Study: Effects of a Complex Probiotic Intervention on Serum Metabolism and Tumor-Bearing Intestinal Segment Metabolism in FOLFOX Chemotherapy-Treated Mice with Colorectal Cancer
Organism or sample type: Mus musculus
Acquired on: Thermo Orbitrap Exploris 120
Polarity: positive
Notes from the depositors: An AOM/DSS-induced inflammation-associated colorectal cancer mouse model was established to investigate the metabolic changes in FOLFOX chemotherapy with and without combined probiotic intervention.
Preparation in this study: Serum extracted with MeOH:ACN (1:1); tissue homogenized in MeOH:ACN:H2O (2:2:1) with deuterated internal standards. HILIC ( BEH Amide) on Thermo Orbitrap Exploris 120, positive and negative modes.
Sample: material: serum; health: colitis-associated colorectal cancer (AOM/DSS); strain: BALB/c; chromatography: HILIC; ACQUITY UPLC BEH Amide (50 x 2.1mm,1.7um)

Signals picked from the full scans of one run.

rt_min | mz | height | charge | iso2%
2.56 | 104.992 | 1.1e5 | - | -
2.56 | 106.086 | 9.8e4 | - | -
2.56 | 82.053 | 6.7e4 | - | -
2.56 | 139.061 | 6.6e4 | - | -
2.57 | 192.102 | 1.3e6 | - | -
2.57 | 129.102 | 2.3e5 | - | -
2.57 | 191.105 | 1.6e5 | - | -
2.57 | 112.062 | 1.1e5 | - | -
2.57 | 146.980 | 8.6e4 | - | -
2.57 | 231.091 | 7.3e4 | - | -
2.57 | 75.055 | 5.1e4 | - | -
2.58 | 140.002 | 1.8e6 | - | -
2.58 | 191.081 | 1.3e6 | 1 | -
2.58 | 619.285 | 9.9e5 | 1 | -
2.58 | 175.119 | 6.9e5 | - | -
2.58 | 614.330 | 5.8e5 | - | -
2.58 | 176.071 | 3.7e5 | - | -
2.58 | 85.029 | 3.0e5 | - | -
2.58 | 173.081 | 2.5e5 | - | -
2.58 | 375.098 | 1.6e5 | - | -
2.58 | 85.027 | 1.4e5 | - | -
2.58 | 358.207 | 1.3e5 | - | -
2.58 | 156.077 | 1.3e5 | - | -
2.58 | 162.055 | 1.0e5 | - | -
2.58 | 402.098 | 7.8e4 | - | -
2.58 | 200.128 | 7.5e4 | - | -
2.58 | 506.278 | 5.0e4 | - | -
2.59 | 345.087 | 2.1e6 | 1 | -
2.59 | 555.293 | 5.0e5 | - | -
2.59 | 264.054 | 4.0e5 | - | -
2.59 | 369.112 | 4.0e5 | - | -
2.59 | 103.054 | 3.8e5 | - | -
2.59 | 210.050 | 2.9e5 | - | -
2.59 | 254.136 | 2.6e5 | - | -
2.59 | 149.060 | 2.4e5 | - | -
2.59 | 256.118 | 2.4e5 | - | -
2.59 | 245.060 | 2.2e5 | - | -
2.59 | 229.037 | 2.2e5 | - | -
2.59 | 131.049 | 2.1e5 | - | -
2.59 | 213.063 | 2.1e5 | - | -
2.59 | 282.027 | 1.8e5 | - | -
2.59 | 277.089 | 1.4e5 | - | -
2.59 | 248.076 | 1.4e5 | - | -
2.59 | 286.036 | 1.4e5 | - | -
2.59 | 359.124 | 1.2e5 | - | -
2.59 | 147.117 | 1.2e5 | - | -
2.59 | 518.212 | 8.9e4 | - | -
2.59 | 289.010 | 8.8e4 | - | -
2.60 | 148.114 | 3.8e5 | - | -
2.60 | 261.217 | 2.4e5 | - | -
2.60 | 171.113 | 2.3e5 | - | -
2.60 | 333.171 | 1.7e5 | - | -
2.60 | 316.144 | 1.4e5 | - | -
2.60 | 402.233 | 1.1e5 | - | -
2.60 | 113.163 | 1.0e5 | - | -
2.60 | 358.168 | 1.0e5 | - | -
2.62 | 270.202 | 1.5e6 | - | -
2.62 | 243.183 | 1.1e6 | - | -
2.62 | 245.180 | 3.8e5 | - | -
2.62 | 170.096 | 7.1e4 | - | -
2.62 | 282.221 | 7.1e4 | - | -
2.62 | 546.282 | 5.3e4 | - | -
2.62 | 303.065 | 5.1e4 | - | -
2.63 | 198.974 | 3.6e5 | - | -
2.63 | 335.128 | 3.3e5 | - | -
2.63 | 140.066 | 3.1e5 | - | -
2.63 | 342.170 | 2.9e5 | - | -
2.63 | 170.060 | 2.8e5 | - | -
2.63 | 146.060 | 2.4e5 | - | -
2.63 | 249.061 | 1.6e5 | - | -
2.63 | 207.206 | 1.2e5 | - | -
2.63 | 255.119 | 1.1e5 | - | -
2.63 | 248.080 | 1.0e5 | - | -
2.63 | 232.103 | 9.7e4 | - | -
2.63 | 265.035 | 9.1e4 | - | -
2.63 | 214.948 | 8.8e4 | - | -
2.63 | 233.089 | 8.7e4 | - | -
2.63 | 357.109 | 8.0e4 | - | -
2.63 | 515.190 | 7.7e4 | - | -
2.63 | 358.036 | 6.4e4 | - | -
2.63 | 226.091 | 6.4e4 | - | -
2.63 | 136.118 | 5.3e4 | - | -
2.63 | 377.158 | 5.1e4 | - | -
2.64 | 155.010 | 2.7e5 | - | -
2.64 | 345.188 | 1.9e5 | - | -
2.64 | 252.102 | 1.2e5 | - | -
2.64 | 319.153 | 7.0e4 | - | -
2.64 | 481.206 | 6.0e4 | - | -
2.64 | 481.232 | 5.4e4 | - | -
2.64 | 484.227 | 5.4e4 | - | -
2.65 | 167.048 | 2.8e5 | - | -
2.65 | 222.183 | 2.6e5 | - | -
2.65 | 242.099 | 1.7e5 | - | -
2.65 | 702.535 | 6.3e4 | 1 | -
2.65 | 134.114 | 6.3e4 | - | -
2.65 | 441.240 | 5.3e4 | - | -
2.66 | 247.201 | 1.9e6 | 1 | -
2.66 | 244.221 | 1.5e6 | - | -
2.66 | 261.180 | 1.5e6 | - | -
2.66 | 266.203 | 1.5e6 | 1 | -
2.66 | 230.242 | 1.4e6 | 1 | -
2.66 | 220.118 | 1.1e6 | 1 | -
2.66 | 283.162 | 6.9e5 | - | -
2.66 | 216.054 | 6.3e5 | - | -
2.66 | 209.092 | 3.1e5 | 1 | -
2.66 | 282.177 | 2.6e5 | - | -
2.66 | 459.250 | 1.8e5 | - | -
2.66 | 200.077 | 1.6e5 | - | -
2.66 | 202.107 | 1.4e5 | - | -
2.66 | 192.065 | 7.7e4 | - | -
2.66 | 331.203 | 6.5e4 | - | -
2.66 | 176.091 | 5.0e4 | - | -
2.67 | 133.105 | 1.4e6 | - | -
2.67 | 338.149 | 2.5e5 | - | -
2.67 | 149.124 | 2.2e5 | - | -
2.67 | 202.155 | 2.0e5 | - | -
2.67 | 182.057 | 1.5e5 | - | -
2.67 | 246.181 | 6.3e4 | - | -
2.67 | 450.261 | 5.9e4 | - | -
2.68 | 247.176 | 3.4e5 | - | -
2.68 | 165.098 | 2.0e5 | - | -
2.68 | 292.198 | 1.5e5 | - | -
2.68 | 337.187 | 1.3e5 | - | -
2.68 | 234.127 | 1.1e5 | - | -
2.68 | 308.160 | 8.6e4 | - | -
2.68 | 307.122 | 7.6e4 | - | -
2.68 | 191.150 | 7.0e4 | - | -
2.68 | 126.136 | 6.7e4 | - | -
2.70 | 176.139 | 8.2e5 | 1 | -
2.70 | 177.134 | 3.4e5 | - | -
2.70 | 244.177 | 2.2e5 | - | -
2.70 | 417.240 | 1.9e5 | - | -
2.70 | 307.176 | 9.0e4 | - | -
2.70 | 273.134 | 7.7e4 | - | -
2.70 | 476.276 | 7.3e4 | - | -
2.71 | 202.118 | 1.2e6 | 1 | -
2.71 | 213.063 | 3.6e5 | - | -
2.71 | 229.037 | 2.7e5 | - | -
2.71 | 435.250 | 1.5e5 | 1 | -
2.71 | 343.155 | 1.5e5 | - | -
2.71 | 180.978 | 1.4e5 | - | -
2.71 | 85.076 | 1.2e5 | - | -
2.71 | 452.277 | 1.0e5 | - | -
2.71 | 130.159 | 9.0e4 | - | -
2.71 | 212.079 | 8.1e4 | - | -
2.71 | 146.980 | 7.5e4 | - | -
2.71 | 206.150 | 7.1e4 | - | -
2.71 | 435.089 | 4.8e4 | - | -
2.72 | 140.002 | 2.2e6 | 1 | -
2.72 | 178.086 | 1.6e6 | 1 | -
2.72 | 199.999 | 2.0e5 | - | -
2.72 | 349.166 | 1.7e5 | - | -
2.72 | 200.997 | 1.4e5 | - | -
2.72 | 159.113 | 1.1e5 | - | -
2.72 | 192.089 | 8.8e4 | - | -
2.72 | 157.975 | 7.6e4 | - | -
2.72 | 104.992 | 7.4e4 | - | -
2.72 | 457.233 | 6.6e4 | - | -
2.72 | 182.075 | 5.5e4 | - | -
2.73 | 181.028 | 1.1e6 | - | -
2.73 | 117.048 | 7.5e5 | - | -
2.73 | 230.070 | 4.1e5 | - | -
2.73 | 223.084 | 3.6e5 | - | -
2.73 | 199.001 | 3.4e5 | - | -
2.73 | 342.170 | 2.7e5 | - | -
2.73 | 223.108 | 2.4e5 | - | -
2.73 | 152.079 | 2.4e5 | - | -
2.73 | 214.092 | 2.1e5 | - | -
2.73 | 169.076 | 2.0e5 | - | -
2.73 | 116.107 | 1.7e5 | - | -
2.73 | 248.043 | 1.5e5 | - | -
2.73 | 301.143 | 1.4e5 | - | -
2.73 | 271.096 | 1.3e5 | - | -
2.73 | 80.049 | 1.1e5 | - | -
2.73 | 176.066 | 1.0e5 | - | -
2.73 | 252.052 | 1.0e5 | - | -
2.73 | 228.196 | 9.6e4 | - | -
2.73 | 87.094 | 9.2e4 | - | -
2.73 | 236.074 | 9.0e4 | - | -
2.73 | 337.142 | 7.4e4 | - | -
2.73 | 144.138 | 7.2e4 | - | -
2.73 | 566.345 | 6.9e4 | - | -
2.73 | 229.086 | 6.6e4 | - | -
2.73 | 288.253 | 6.2e4 | - | -
2.73 | 143.081 | 6.1e4 | - | -
2.73 | 250.038 | 6.0e4 | - | -
2.73 | 293.078 | 5.3e4 | - | -
2.73 | 418.243 | 5.3e4 | - | -
2.73 | 160.097 | 5.0e4 | - | -
2.74 | 130.086 | 2.1e6 | 1 | 20
2.74 | 165.051 | 8.3e5 | 1 | -
2.74 | 152.071 | 6.7e5 | - | -
2.74 | 394.114 | 4.2e5 | - | -
2.74 | 268.129 | 2.8e5 | - | -
2.74 | 193.097 | 2.6e5 | - | -
2.74 | 131.081 | 1.3e5 | - | -
2.74 | 212.074 | 1.3e5 | - | -
2.74 | 353.088 | 1.2e5 | - | -
2.74 | 170.129 | 9.8e4 | - | -
2.74 | 260.053 | 8.8e4 | - | -
2.74 | 155.118 | 7.6e4 | - | -
2.74 | 199.101 | 7.1e4 | - | -
2.74 | 126.022 | 5.2e4 | - | -
2.74 | 172.097 | 4.9e4 | - | -
2.76 | 140.002 | 2.5e6 | 1 | -
2.76 | 70.065 | 8.3e5 | - | -
2.76 | 74.096 | 7.8e5 | - | -
2.76 | 108.056 | 7.4e5 | 1 | -
2.76 | 158.012 | 6.6e5 | - | -
2.76 | 113.071 | 5.2e5 | - | -
2.76 | 411.049 | 4.7e5 | - | -
2.76 | 98.975 | 4.1e5 | - | -
2.76 | 427.023 | 3.9e5 | - | -
2.76 | 533.151 | 3.4e5 | - | -
2.76 | 142.035 | 3.2e5 | - | -
2.76 | 274.274 | 2.8e5 | - | -
2.76 | 110.071 | 2.5e5 | - | -
2.76 | 124.024 | 2.2e5 | - | -
2.76 | 323.000 | 2.1e5 | - | -
2.76 | 116.986 | 1.6e5 | - | -
2.76 | 97.040 | 1.6e5 | - | -
2.76 | 150.112 | 1.4e5 | - | -
2.76 | 243.984 | 1.4e5 | - | -
2.76 | 81.045 | 1.3e5 | - | -
2.76 | 158.972 | 1.2e5 | - | -
2.76 | 610.054 | 1.2e5 | - | -
2.76 | 449.005 | 1.1e5 | - | -
2.76 | 293.063 | 9.8e4 | - | -
2.76 | 186.112 | 9.6e4 | - | -
2.76 | 166.097 | 9.2e4 | - | -
2.76 | 87.055 | 9.1e4 | - | -
2.76 | 228.010 | 7.9e4 | - | -
2.76 | 137.107 | 7.3e4 | - | -
2.76 | 176.983 | 5.9e4 | - | -
2.76 | 144.032 | 5.6e4 | - | -
2.76 | 219.174 | 4.6e4 | - | -
2.76 | 184.108 | 4.6e4 | - | -
2.77 | 276.180 | 1.3e6 | - | -
2.77 | 161.071 | 1.2e6 | - | -
2.77 | 191.105 | 1.2e6 | 1 | -
2.77 | 89.071 | 6.0e5 | - | -
2.77 | 72.081 | 5.8e5 | - | -
2.77 | 174.079 | 5.0e5 | - | -
2.77 | 231.134 | 4.9e5 | - | -
2.77 | 83.060 | 4.9e5 | - | -
2.77 | 269.090 | 4.7e5 | - | -
2.77 | 176.070 | 4.2e5 | - | -
2.77 | 84.081 | 3.7e5 | - | -
2.77 | 349.073 | 3.3e5 | - | -
2.77 | 365.047 | 3.3e5 | - | -
2.77 | 175.086 | 3.0e5 | - | -
2.77 | 277.089 | 2.9e5 | - | -
2.77 | 129.066 | 2.8e5 | - | -
2.77 | 260.074 | 2.5e5 | 1 | 87
2.77 | 86.060 | 2.4e5 | - | -
2.77 | 162.055 | 2.4e5 | - | -
2.77 | 517.174 | 2.4e5 | - | -
2.77 | 98.071 | 2.3e5 | - | -
2.77 | 165.066 | 2.2e5 | - | -
2.77 | 261.144 | 2.0e5 | - | -
2.77 | 125.071 | 1.7e5 | - | -
2.77 | 192.113 | 1.6e5 | - | -
2.77 | 112.062 | 1.6e5 | - | -
2.77 | 145.076 | 1.6e5 | - | -
2.77 | 146.081 | 1.4e5 | - | -
2.77 | 144.113 | 1.4e5 | - | -
2.77 | 136.062 | 1.3e5 | - | -
2.77 | 126.066 | 1.2e5 | - | -
2.77 | 163.050 | 1.2e5 | - | -
2.77 | 206.093 | 1.1e5 | - | -
2.77 | 260.176 | 1.1e5 | - | -
2.77 | 128.082 | 1.1e5 | - | -
2.77 | 198.124 | 9.2e4 | - | -
2.77 | 75.055 | 8.6e4 | - | -
2.77 | 174.068 | 8.4e4 | - | -
2.77 | 99.055 | 8.3e4 | - | -
2.77 | 607.078 | 8.0e4 | - | -
2.77 | 172.087 | 7.9e4 | - | -
2.77 | 350.112 | 7.1e4 | - | -
2.77 | 105.066 | 6.7e4 | - | -
2.77 | 171.092 | 6.3e4 | - | -
2.77 | 202.180 | 6.2e4 | - | -
2.77 | 163.054 | 5.5e4 | - | -
2.77 | 141.139 | 5.2e4 | - | -
2.78 | 196.023 | 1.7e6 | - | -
2.78 | 253.116 | 1.2e6 | - | -
2.78 | 233.063 | 5.9e5 | - | -
2.78 | 221.042 | 3.6e5 | - | -
2.78 | 172.063 | 2.8e5 | - | -
2.78 | 237.098 | 2.8e5 | - | -
2.78 | 174.055 | 2.4e5 | - | -
2.78 | 245.066 | 2.0e5 | - | -
2.78 | 188.082 | 1.8e5 | - | -
2.78 | 150.078 | 1.8e5 | - | -
2.78 | 198.021 | 1.5e5 | - | -
2.78 | 107.049 | 1.2e5 | - | -
2.78 | 345.135 | 1.1e5 | - | -
2.78 | 261.040 | 1.0e5 | - | -
2.78 | 249.037 | 1.0e5 | - | -
2.78 | 177.069 | 9.4e4 | - | -
2.78 | 126.991 | 9.0e4 | - | -
2.78 | 250.178 | 8.9e4 | - | -
2.78 | 363.145 | 8.6e4 | - | -
2.78 | 290.269 | 7.6e4 | - | -
2.78 | 441.224 | 6.3e4 | - | -
2.78 | 189.066 | 6.1e4 | - | -
2.78 | 262.119 | 5.5e4 | - | -
2.78 | 124.050 | 5.5e4 | - | -
2.79 | 180.049 | 2.2e6 | 1 | -
2.79 | 224.113 | 1.8e6 | 1 | -
2.79 | 239.100 | 1.3e6 | - | -
2.79 | 246.095 | 1.1e6 | - | -
2.79 | 206.102 | 4.6e5 | - | -
2.79 | 255.074 | 4.1e5 | - | -
2.79 | 307.026 | 3.0e5 | - | -
2.79 | 265.592 | 2.4e5 | - | -
2.79 | 363.090 | 1.5e5 | - | -
2.79 | 129.102 | 1.4e5 | - | -
2.79 | 302.064 | 1.2e5 | - | -
2.79 | 548.162 | 1.1e5 | - | -
2.79 | 114.055 | 1.1e5 | - | -
2.79 | 559.117 | 1.1e5 | - | -
2.79 | 188.092 | 1.1e5 | - | -
2.79 | 306.030 | 1.0e5 | - | -
2.79 | 185.071 | 9.3e4 | - | -
2.79 | 252.157 | 8.7e4 | - | -
2.79 | 487.034 | 8.3e4 | - | -
2.79 | 292.127 | 8.3e4 | - | -
2.79 | 360.127 | 8.0e4 | - | -
2.79 | 210.073 | 7.8e4 | - | -
2.79 | 113.046 | 6.9e4 | - | -
2.79 | 379.064 | 6.7e4 | - | -
2.79 | 187.048 | 6.1e4 | - | -
2.80 | 383.116 | 1.8e6 | 1 | -
2.80 | 566.143 | 1.5e6 | 1 | 14
2.80 | 384.101 | 8.4e5 | 2 | -
2.80 | 291.564 | 7.3e5 | - | -
2.80 | 492.089 | 7.2e5 | - | -
2.80 | 140.068 | 6.8e5 | - | -
2.80 | 281.071 | 5.8e5 | 2 | -
2.80 | 380.108 | 5.3e5 | - | -
2.80 | 402.057 | 5.0e5 | - | -
2.80 | 267.095 | 4.2e5 | - | -
2.80 | 138.050 | 4.0e5 | - | -
2.80 | 115.061 | 4.0e5 | - | -
2.80 | 138.062 | 3.9e5 | - | -
2.80 | 85.028 | 3.8e5 | - | -
2.80 | 244.079 | 3.4e5 | - | -
2.80 | 138.060 | 3.1e5 | - | -
2.80 | 493.576 | 3.0e5 | - | -
2.80 | 364.177 | 2.9e5 | - | -
2.80 | 98.035 | 2.7e5 | - | -
2.80 | 400.569 | 2.6e5 | - | -
2.80 | 301.061 | 2.2e5 | - | -
2.80 | 393.106 | 2.1e5 | - | -
2.80 | 292.073 | 2.1e5 | - | -
2.80 | 286.090 | 2.0e5 | 1 | 97
2.80 | 159.065 | 1.8e5 | - | -
2.80 | 438.034 | 1.7e5 | - | -
2.80 | 600.093 | 1.7e5 | - | -
2.80 | 432.067 | 1.6e5 | - | -
2.80 | 347.150 | 1.4e5 | - | -
2.80 | 477.213 | 1.4e5 | - | -
2.80 | 421.029 | 1.4e5 | - | -
2.80 | 184.046 | 1.4e5 | - | -
2.80 | 330.098 | 1.3e5 | - | -
2.80 | 342.063 | 1.1e5 | - | -
2.80 | 315.087 | 9.4e4 | - | -
2.80 | 245.112 | 9.3e4 | - | -
2.80 | 604.090 | 8.9e4 | - | -
2.80 | 288.156 | 7.5e4 | - | -
2.80 | 177.007 | 7.2e4 | - | -
2.80 | 331.061 | 7.0e4 | - | -
2.80 | 221.031 | 6.5e4 | - | -
2.80 | 166.098 | 6.4e4 | - | -
2.80 | 362.161 | 6.1e4 | - | -
2.81 | 462.077 | 2.6e6 | 1 | -
2.81 | 282.013 | 2.1e6 | - | -
2.81 | 435.058 | 1.7e6 | 1 | 30
2.81 | 279.039 | 1.5e6 | 1 | -
2.81 | 323.040 | 1.2e6 | 1 | -
2.81 | 220.557 | 1.2e6 | - | -
2.81 | 282.087 | 1.1e6 | - | -
2.81 | 263.061 | 9.2e5 | - | -
2.81 | 278.574 | 8.3e5 | - | -
2.81 | 266.036 | 7.1e5 | 1 | 14
2.81 | 446.099 | 6.3e5 | - | -
2.81 | 419.080 | 6.2e5 | - | -
2.81 | 294.068 | 4.7e5 | - | -
2.81 | 244.058 | 4.4e5 | - | -
2.81 | 151.039 | 3.9e5 | - | -
2.81 | 399.080 | 3.7e5 | - | -
2.81 | 191.039 | 3.6e5 | - | -
2.81 | 138.048 | 3.6e5 | - | -
2.81 | 459.102 | 3.5e5 | 1 | -
2.81 | 587.131 | 3.3e5 | - | -
2.81 | 192.055 | 3.3e5 | - | -
2.81 | 116.047 | 3.2e5 | - | -
2.81 | 245.149 | 3.0e5 | - | -
2.81 | 421.077 | 2.7e5 | - | -
